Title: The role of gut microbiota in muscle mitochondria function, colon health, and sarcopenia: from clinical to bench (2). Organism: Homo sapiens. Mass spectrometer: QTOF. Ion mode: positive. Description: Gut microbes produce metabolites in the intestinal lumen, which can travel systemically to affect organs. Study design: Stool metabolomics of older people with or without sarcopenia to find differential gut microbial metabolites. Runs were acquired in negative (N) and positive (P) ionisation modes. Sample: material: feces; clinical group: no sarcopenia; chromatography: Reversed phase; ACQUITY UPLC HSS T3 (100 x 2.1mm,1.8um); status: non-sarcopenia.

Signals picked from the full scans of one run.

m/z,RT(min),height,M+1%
155.082,1.50,8.2e2,-
78.968,1.50,6.8e2,-
169.097,1.50,4.9e2,-
151.095,1.50,4.1e2,-
106.998,1.50,3.9e2,-
331.949,1.50,2.5e2,-
159.970,1.51,3.4e2,-
244.165,1.52,5.4e2,-
221.128,1.52,2.9e2,-
203.082,1.53,4.5e2,-
248.093,1.53,4.0e2,-
69.516,1.53,3.4e2,-
205.969,1.54,5.9e2,-
187.087,1.54,3.2e2,-
126.999,1.54,3.0e2,-
287.972,1.55,3.7e2,-
246.995,1.55,3.7e2,-
166.050,1.55,3.6e2,-
177.955,1.55,5.2e2,-
273.145,1.55,4.0e2,-
91.015,1.55,3.0e2,-
164.070,1.56,3.3e2,-
273.181,1.57,1.1e3,-
153.041,1.57,8.3e2,-
184.060,1.57,8.1e2,-
220.097,1.57,4.4e2,-
241.118,1.57,4.0e2,-
243.143,1.57,3.6e2,-
183.113,1.58,9.3e2,-
141.040,1.58,6.8e2,-
301.130,1.58,5.1e2,-
223.108,1.58,4.1e2,-
271.129,1.58,4.1e2,-
195.116,1.58,3.3e2,-
142.976,1.59,1.0e3,-
192.066,1.59,8.7e2,-
196.952,1.59,6.2e2,-
132.958,1.59,4.7e2,-
141.005,1.59,3.0e2,-
272.114,1.59,2.9e2,-
181.072,1.60,7.6e2,-
77.039,1.60,6.7e2,-
193.097,1.60,5.4e2,-
172.134,1.60,4.0e2,-
322.175,1.60,3.7e2,-
207.113,1.60,2.9e2,-
264.090,1.60,1.2e3,-
232.003,1.60,1.2e3,-
158.081,1.60,4.3e2,-
290.139,1.60,3.6e2,-
194.971,1.60,3.3e2,-
240.087,1.60,3.3e2,-
339.155,1.61,4.9e2,-
200.092,1.61,4.6e2,-
139.095,1.61,4.2e2,-
151.122,1.61,3.5e2,-
280.107,1.61,3.5e2,-
257.149,1.62,6.3e2,-
251.142,1.62,4.4e2,-
159.993,1.62,4.3e2,-
153.979,1.62,3.9e2,-
93.070,1.62,3.5e2,-
70.958,1.63,8.6e2,-
170.081,1.63,6.4e2,-
152.070,1.63,3.9e2,-
142.952,1.63,3.7e2,-
98.060,1.63,3.5e2,-
239.107,1.63,3.1e2,-
206.081,1.64,8.7e2,-
157.974,1.64,8.6e2,-
124.039,1.64,6.7e2,-
128.070,1.64,5.5e2,-
205.099,1.64,4.8e2,-
202.144,1.64,3.8e2,-
183.066,1.64,3.7e2,-
211.108,1.64,9.1e2,-
103.056,1.64,7.9e2,-
145.008,1.64,6.7e2,-
159.970,1.64,3.6e2,-
190.988,1.64,3.5e2,-
96.962,1.64,3.3e2,-
234.076,1.65,7.7e2,-
171.966,1.65,7.4e2,-
181.098,1.65,5.8e2,-
221.091,1.65,5.5e2,-
237.160,1.65,4.9e2,-
278.139,1.65,4.9e2,-
200.139,1.65,4.0e2,-
131.930,1.66,6.4e2,-
112.953,1.66,6.2e2,-
91.055,1.66,5.5e2,-
229.155,1.66,5.3e2,-
236.092,1.66,4.6e2,-
143.019,1.66,4.6e2,-
289.939,1.66,4.4e2,-
189.992,1.66,4.2e2,-
111.984,1.66,4.2e2,-
200.022,1.66,4.0e2,-
128.951,1.66,3.6e2,-
293.150,1.66,3.4e2,-
307.168,1.66,2.4e2,-
158.937,1.67,4.6e2,-
127.956,1.67,2.8e2,-
87.044,1.68,1.2e3,-
190.086,1.68,8.4e2,-
119.016,1.68,4.6e2,-
148.076,1.68,3.9e2,-
91.015,1.68,3.9e2,-
173.025,1.68,3.8e2,-
242.149,1.68,3.5e2,-
126.999,1.68,2.7e2,-
209.129,1.69,8.5e2,-
174.964,1.69,6.7e2,-
292.202,1.69,4.0e2,-
163.087,1.69,3.9e2,-
263.103,1.69,2.8e2,-
234.112,1.69,3.3e2,-
216.102,1.70,5.9e2,-
56.966,1.70,5.4e2,-
100.944,1.70,4.1e2,-
168.065,1.70,2.9e2,-
152.986,1.71,9.6e2,-
119.035,1.71,5.2e2,-
130.086,1.71,3.5e2,-
281.113,1.71,3.3e2,-
245.982,1.72,1.1e3,-
231.170,1.72,5.4e2,-
160.076,1.72,4.6e2,-
248.126,1.72,4.3e2,-
69.516,1.72,3.8e2,-
212.023,1.72,3.4e2,-
231.017,1.72,3.3e2,-
222.112,1.73,1.1e3,-
171.981,1.73,7.9e2,-
196.101,1.73,6.9e2,-
143.118,1.73,6.8e2,-
276.109,1.73,3.6e2,-
74.060,1.73,3.5e2,-
78.023,1.73,3.3e2,-
111.044,1.73,3.1e2,-
86.061,1.74,6.5e2,-
192.102,1.74,5.0e2,-
430.169,1.74,4.9e2,-
71.953,1.74,4.8e2,-
218.139,1.74,4.4e2,-
166.072,1.74,4.3e2,-
128.107,1.74,3.7e2,-
306.154,1.74,3.2e2,-
325.176,1.74,3.2e2,-
226.071,1.74,3.1e2,-
238.143,1.74,3.1e2,-
180.138,1.74,2.9e2,-
69.070,1.74,2.7e2,-
217.191,1.74,1.3e3,-
82.998,1.74,1.1e3,-
191.081,1.74,5.9e2,-
170.002,1.74,4.5e2,-
245.100,1.74,3.6e2,-
127.074,1.74,3.3e2,-
266.158,1.74,2.8e2,-
165.058,1.75,1.2e3,-
218.117,1.75,1.1e3,-
101.060,1.75,1.0e3,-
69.995,1.75,6.2e2,-
200.092,1.75,5.2e2,-
204.104,1.75,3.8e2,-
298.117,1.75,3.3e2,-
210.075,1.75,3.2e2,-
70.943,1.75,2.8e2,-
182.081,1.76,1.0e3,-
214.108,1.76,4.2e2,-
236.128,1.76,3.2e2,-
245.151,1.77,4.1e2,-
164.071,1.77,4.0e2,-
127.039,1.77,3.8e2,-
209.079,1.77,3.8e2,-
355.195,1.77,2.5e2,-
114.092,1.78,6.0e2,-
186.043,1.78,4.6e2,-
156.139,1.78,3.0e2,-
246.144,1.79,1.1e3,-
279.170,1.79,5.7e2,-
265.155,1.79,5.6e2,-
131.118,1.79,4.8e2,-
290.148,1.79,3.2e2,-
295.129,1.79,6.4e2,-
91.055,1.80,1.2e3,-
267.029,1.80,7.1e2,-
105.044,1.80,6.0e2,-
302.007,1.80,3.9e2,-
390.654,1.80,3.0e2,-
79.055,1.81,1.3e3,-
93.070,1.81,9.6e2,-
204.034,1.81,8.8e2,-
223.144,1.81,8.0e2,-
339.039,1.81,7.6e2,-
175.008,1.81,6.3e2,-
210.050,1.81,6.2e2,-
275.196,1.81,5.3e2,-
248.078,1.81,4.0e2,-
